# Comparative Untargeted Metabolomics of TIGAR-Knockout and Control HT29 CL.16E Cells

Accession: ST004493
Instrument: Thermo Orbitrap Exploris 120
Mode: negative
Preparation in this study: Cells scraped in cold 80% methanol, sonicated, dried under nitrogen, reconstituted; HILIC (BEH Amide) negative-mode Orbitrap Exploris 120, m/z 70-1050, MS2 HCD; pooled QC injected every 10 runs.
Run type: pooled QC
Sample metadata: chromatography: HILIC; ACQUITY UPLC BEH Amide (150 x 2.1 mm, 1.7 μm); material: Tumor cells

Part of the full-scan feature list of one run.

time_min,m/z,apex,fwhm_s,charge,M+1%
0.43,112.052,1.2e5,8,-,-
0.44,95.980,6.0e5,6,-,-
0.44,86.000,4.7e5,2,-,-
0.44,109.016,1.5e5,3,-,-
0.45,93.021,8.9e5,2,-,-
0.45,139.938,8.9e5,2,-,-
0.45,119.035,3.8e5,18,-,-
0.45,78.919,2.5e5,2,-,-
0.45,94.005,1.3e5,3,-,-
0.45,73.029,1.1e5,8,-,-
0.46,109.942,9.7e5,2,-,-
0.46,95.976,4.3e5,2,-,-
0.46,85.029,4.3e5,2,-,-
0.46,111.031,1.0e5,5,-,-
0.47,87.009,2.8e5,3,1,6
0.47,87.045,2.8e5,2,-,-
0.47,98.949,1.7e5,2,-,-
0.47,98.025,1.6e5,6,-,-
0.47,83.025,9.2e4,7,-,-
0.48,94.977,1.1e5,7,-,-
0.48,96.977,3.1e5,11,-,-
0.48,117.929,2.8e5,9,-,-
0.48,78.919,2.5e5,3,-,-
0.48,105.989,2.2e5,2,-,-
0.49,77.970,2.8e5,6,-,-
0.49,72.993,1.4e5,4,-,-
0.49,94.005,1.4e5,8,-,-
0.49,135.952,1.3e5,14,-,-
0.49,92.025,1.0e5,3,-,-
0.49,85.029,4.6e5,3,-,-
0.49,89.043,3.4e5,3,-,-
0.49,87.045,3.2e5,5,-,-
0.49,94.984,9.5e4,6,-,-
0.50,98.025,1.7e5,6,-,-
0.50,91.030,1.6e5,3,-,-
0.50,115.040,1.5e5,8,-,-
0.51,84.020,1.2e5,6,-,-
0.51,111.031,9.5e4,12,-,-
0.51,79.018,8.9e4,34,-,-
0.51,136.026,2.8e5,15,-,-
0.51,93.009,2.7e5,10,1,5
0.51,85.004,2.7e5,13,-,-
0.51,144.967,2.6e5,32,1,6
0.51,91.030,2.4e5,4,-,-
0.51,95.986,2.0e5,3,-,-
0.52,87.009,2.9e5,2,-,-
0.52,120.017,1.7e5,7,-,-
0.52,103.999,1.1e5,19,-,-
0.53,110.940,2.5e5,4,-,-
0.53,137.945,1.1e5,10,-,-
0.53,83.025,9.6e4,7,-,-
0.53,78.919,2.5e5,3,-,-
0.54,95.980,6.0e5,3,-,-
0.54,112.015,3.9e5,2,-,-
0.54,89.024,1.7e5,4,-,-
0.54,103.004,1.1e5,7,-,-
0.54,114.020,8.8e4,11,-,-
0.55,87.045,3.1e5,3,-,-
0.55,87.009,2.8e5,6,-,-
0.55,77.970,2.7e5,3,-,-
0.55,135.940,1.3e5,2,-,-
0.55,118.005,1.1e5,28,-,-
0.55,94.977,1.1e5,4,-,-
0.55,119.976,1.1e5,9,-,-
0.55,73.029,9.8e4,5,-,-
0.55,86.000,5.6e5,2,1,6
0.55,135.043,3.0e5,2,-,-
0.55,112.052,1.1e5,8,-,-
0.56,85.029,4.3e5,7,-,-
0.56,111.937,3.9e5,3,-,-
0.56,119.035,3.5e5,6,-,-
0.56,93.009,2.3e5,7,-,-
0.56,78.919,2.3e5,3,-,-
0.56,133.945,8.4e4,4,-,-
0.56,109.942,9.6e5,4,-,-
0.56,139.938,8.8e5,2,-,-
0.56,95.980,6.2e5,2,-,-
0.56,89.024,1.5e5,6,-,-
0.56,135.952,1.1e5,3,-,-
0.57,86.000,5.1e5,2,1,6
0.58,86.007,3.7e5,2,-,-
0.58,85.004,2.1e5,5,-,-
0.58,148.953,8.1e4,2,-,-
0.59,94.965,3.2e5,1,-,-
0.59,135.971,2.8e5,3,-,-
0.59,94.983,1.5e5,1,-,-
0.59,96.962,1.0e5,1,-,-
0.60,89.043,3.5e5,6,-,-
0.60,118.993,2.4e5,2,-,-
0.60,80.002,3.5e5,5,-,-
0.60,121.016,3.1e5,32,-,-
0.60,118.016,2.5e5,50,-,-
0.61,109.942,9.9e5,5,-,-
0.61,79.957,4.6e5,2,-,-
0.61,91.030,1.9e5,5,-,-
0.61,88.004,1.7e5,17,-,-
0.61,144.968,1.7e5,4,-,-
0.61,135.939,1.2e5,5,-,-
0.61,153.023,1.1e5,2,-,-
0.61,133.992,8.7e4,3,-,-
